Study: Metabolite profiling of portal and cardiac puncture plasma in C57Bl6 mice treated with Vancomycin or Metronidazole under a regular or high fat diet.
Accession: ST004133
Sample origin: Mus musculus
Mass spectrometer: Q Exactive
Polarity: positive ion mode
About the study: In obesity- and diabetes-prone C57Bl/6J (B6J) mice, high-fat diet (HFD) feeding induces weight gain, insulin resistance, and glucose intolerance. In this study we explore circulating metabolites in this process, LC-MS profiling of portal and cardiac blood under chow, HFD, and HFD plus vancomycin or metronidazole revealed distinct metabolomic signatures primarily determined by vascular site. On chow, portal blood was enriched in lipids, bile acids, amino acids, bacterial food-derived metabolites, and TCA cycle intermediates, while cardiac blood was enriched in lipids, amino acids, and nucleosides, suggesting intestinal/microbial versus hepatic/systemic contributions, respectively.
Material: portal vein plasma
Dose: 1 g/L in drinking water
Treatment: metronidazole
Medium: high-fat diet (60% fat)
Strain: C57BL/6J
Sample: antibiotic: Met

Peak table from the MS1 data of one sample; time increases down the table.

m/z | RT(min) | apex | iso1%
165.966 | 7.95 | 4.9e5 | -
615.367 | 7.95 | 4.8e5 | 38
504.339 | 7.96 | 1.5e6 | 28
546.350 | 7.96 | 3.2e5 | 29
522.353 | 7.96 | 2.2e5 | -
786.593 | 7.96 | 1.8e5 | 49
120.101 | 7.96 | 9.0e5 | -
601.316 | 7.96 | 2.5e5 | 26
468.306 | 7.97 | 1.8e6 | 25
490.287 | 7.97 | 1.1e6 | 25
118.060 | 7.97 | 5.8e5 | -
506.261 | 7.97 | 5.8e5 | 26
534.314 | 7.97 | 3.1e5 | 25
550.288 | 7.97 | 1.7e5 | 33
156.016 | 7.98 | 5.0e5 | -
512.332 | 7.98 | 4.5e5 | 31
140.042 | 7.99 | 2.4e5 | -
75.099 | 7.99 | 5.6e5 | -
131.117 | 7.99 | 5.1e5 | -
355.279 | 8.00 | 7.6e5 | 19
118.060 | 8.00 | 7.6e5 | 4
487.295 | 8.00 | 3.6e5 | 46
474.288 | 8.00 | 2.4e5 | 19
171.185 | 8.00 | 9.1e5 | -
173.200 | 8.00 | 3.7e5 | -
104.070 | 8.00 | 2.7e5 | 8
445.285 | 8.00 | 1.8e5 | 45
106.086 | 8.01 | 3.2e5 | -
133.060 | 8.02 | 5.4e5 | -
304.173 | 8.02 | 4.8e5 | 15
114.091 | 8.02 | 3.5e5 | 7
171.185 | 8.03 | 9.3e5 | -
143.117 | 8.03 | 9.3e5 | -
134.044 | 8.03 | 3.2e5 | -
102.127 | 8.03 | 2.7e6 | -
143.153 | 8.03 | 6.1e5 | -
139.122 | 8.03 | 4.2e5 | -
173.077 | 8.03 | 3.6e5 | -
217.103 | 8.03 | 2.3e5 | 9
233.677 | 8.03 | 1.6e5 | -
182.984 | 8.04 | 1.7e6 | 4
141.958 | 8.04 | 6.8e5 | -
254.134 | 8.04 | 2.8e5 | 15
159.968 | 8.04 | 2.5e5 | -
227.174 | 8.04 | 2.1e5 | 14
115.122 | 8.04 | 1.9e5 | -
223.987 | 8.04 | 1.6e5 | -
186.980 | 8.04 | 1.5e5 | -
100.111 | 8.04 | 2.4e5 | -
126.091 | 8.04 | 7.1e5 | 8
134.044 | 8.04 | 4.0e5 | -
120.002 | 8.04 | 2.8e5 | -
133.068 | 8.04 | 2.2e5 | -
552.808 | 8.04 | 2.0e5 | -
429.243 | 8.04 | 2.0e5 | 21
130.086 | 8.05 | 1.1e6 | -
103.130 | 8.05 | 1.9e5 | -
334.257 | 8.05 | 3.9e5 | -
302.194 | 8.05 | 2.3e5 | 19
204.675 | 8.05 | 1.9e5 | 20
558.291 | 8.06 | 1.9e5 | -
171.016 | 8.06 | 1.6e6 | -
192.998 | 8.07 | 5.3e5 | -
542.319 | 8.07 | 4.8e5 | 25
534.293 | 8.07 | 4.1e5 | 33
519.322 | 8.07 | 2.1e5 | -
541.817 | 8.07 | 1.7e5 | -
177.024 | 8.07 | 8.9e5 | 5
120.002 | 8.07 | 6.4e5 | -
154.047 | 8.07 | 4.3e5 | -
354.137 | 8.08 | 2.2e5 | 20
544.336 | 8.08 | 1.9e5 | -
546.350 | 8.08 | 2.9e5 | 30
102.127 | 8.08 | 2.6e6 | -
421.038 | 8.08 | 4.8e5 | 15
87.055 | 8.08 | 3.8e5 | -
427.300 | 8.08 | 2.5e5 | -
478.060 | 8.08 | 2.1e5 | 19
116.034 | 8.09 | 2.1e5 | -
152.067 | 8.09 | 6.0e5 | 8
213.037 | 8.09 | 3.4e5 | -
259.091 | 8.09 | 1.7e5 | -
443.270 | 8.09 | 1.7e5 | 48
175.082 | 8.10 | 9.3e5 | 6
90.054 | 8.10 | 9.3e5 | -
302.017 | 8.10 | 5.8e5 | 10
389.970 | 8.10 | 2.4e5 | 14
197.063 | 8.10 | 2.1e5 | -
548.366 | 8.10 | 1.6e5 | 37
84.080 | 8.10 | 1.5e5 | -
171.148 | 8.10 | 9.2e5 | 11
344.011 | 8.11 | 8.7e5 | 10
323.999 | 8.11 | 1.5e5 | -
367.988 | 8.11 | 1.5e6 | 14
233.075 | 8.11 | 3.7e5 | -
383.962 | 8.11 | 2.7e5 | -
345.136 | 8.12 | 8.4e5 | 18
496.301 | 8.12 | 4.9e5 | 50
391.064 | 8.12 | 1.6e5 | -
90.054 | 8.12 | 7.0e5 | -
240.179 | 8.14 | 1.7e5 | -
151.143 | 8.16 | 2.0e6 | 6
102.127 | 8.16 | 2.6e6 | -
509.309 | 8.16 | 2.3e5 | 51
84.044 | 8.17 | 1.0e6 | -
272.206 | 8.17 | 2.6e5 | -
130.044 | 8.17 | 2.0e5 | -
103.130 | 8.17 | 2.0e5 | -
302.157 | 8.18 | 9.9e5 | 16
492.075 | 8.18 | 6.8e5 | 27
127.049 | 8.18 | 6.5e5 | 4
203.113 | 8.18 | 2.3e5 | -
488.164 | 8.19 | 1.1e6 | -
171.075 | 8.19 | 7.0e5 | 6
514.057 | 8.19 | 2.1e5 | -
265.098 | 8.19 | 1.5e5 | -
84.044 | 8.19 | 1.8e6 | 6
148.073 | 8.19 | 1.1e6 | -
207.013 | 8.19 | 8.4e5 | -
244.585 | 8.19 | 6.9e5 | 25
186.028 | 8.19 | 1.6e5 | -
117.073 | 8.20 | 2.2e6 | -
70.065 | 8.20 | 1.4e6 | -
168.005 | 8.20 | 3.4e5 | -
102.054 | 8.20 | 2.4e5 | -
222.987 | 8.20 | 1.7e5 | -
167.021 | 8.20 | 1.1e6 | 8
315.125 | 8.20 | 1.0e6 | 13
219.096 | 8.20 | 4.8e5 | -
337.107 | 8.20 | 3.5e5 | -
131.046 | 8.20 | 2.0e5 | -
248.168 | 8.20 | 1.8e5 | -
191.039 | 8.20 | 2.4e6 | -
84.044 | 8.20 | 1.8e6 | 6
101.070 | 8.20 | 1.2e6 | -
489.167 | 8.20 | 2.7e5 | -
133.060 | 8.20 | 2.0e5 | -
526.120 | 8.21 | 2.9e5 | -
510.146 | 8.21 | 2.2e5 | -
193.057 | 8.21 | 1.8e5 | -
132.101 | 8.21 | 1.2e6 | 5
242.020 | 8.21 | 2.6e5 | -
203.138 | 8.22 | 2.6e6 | 11
170.055 | 8.22 | 4.5e5 | -
527.139 | 8.22 | 2.3e5 | -
359.088 | 8.22 | 4.0e5 | -
578.375 | 8.22 | 2.3e5 | -
192.042 | 8.22 | 1.6e5 | -
231.132 | 8.23 | 2.3e5 | -
333.120 | 8.23 | 1.7e5 | -
312.139 | 8.23 | 1.5e5 | -
138.052 | 8.24 | 9.3e5 | -
114.066 | 8.24 | 1.9e5 | -
240.100 | 8.24 | 6.4e5 | 16
141.958 | 8.24 | 4.2e5 | -
124.086 | 8.24 | 1.8e5 | -
137.070 | 8.25 | 1.8e6 | -
247.165 | 8.25 | 1.1e6 | -
160.034 | 8.25 | 7.4e5 | -
360.135 | 8.25 | 9.0e5 | 20
276.178 | 8.25 | 4.4e5 | 20
512.331 | 8.25 | 1.9e5 | 35
382.117 | 8.25 | 1.6e5 | -
518.315 | 8.26 | 9.2e5 | -
217.128 | 8.26 | 3.6e5 | 6
413.320 | 8.26 | 2.2e5 | 27
172.058 | 8.26 | 1.7e5 | 12
398.091 | 8.27 | 1.7e5 | 28
220.018 | 8.27 | 6.2e5 | 8
518.816 | 8.28 | 3.9e5 | 13
207.164 | 8.28 | 2.0e5 | 19
90.976 | 8.29 | 2.4e5 | -
102.127 | 8.29 | 2.2e6 | -
105.103 | 8.32 | 1.5e6 | 9
148.113 | 8.32 | 2.5e5 | -
86.096 | 8.32 | 2.5e5 | -
128.070 | 8.32 | 2.1e5 | -
243.182 | 8.32 | 1.2e6 | 14
207.205 | 8.33 | 7.2e5 | -
199.156 | 8.36 | 3.0e5 | 20
365.114 | 8.37 | 1.1e6 | 21
146.979 | 8.38 | 2.3e5 | -
540.327 | 8.39 | 1.0e6 | 56
173.077 | 8.39 | 2.1e5 | -
357.294 | 8.39 | 5.4e5 | 22
385.289 | 8.39 | 5.1e5 | 22
276.142 | 8.40 | 9.9e5 | 14
288.142 | 8.41 | 2.0e5 | 23
375.713 | 8.41 | 1.1e6 | 36
123.080 | 8.41 | 2.8e5 | -
133.073 | 8.42 | 2.7e6 | -
171.148 | 8.42 | 7.8e5 | -
235.996 | 8.42 | 1.8e5 | -
90.054 | 8.43 | 2.1e6 | 3
438.176 | 8.43 | 3.0e5 | -
234.000 | 8.43 | 4.2e5 | -
141.982 | 8.43 | 2.7e5 | -
155.055 | 8.43 | 2.3e5 | -
171.035 | 8.43 | 1.8e5 | -
307.108 | 8.44 | 3.9e5 | -
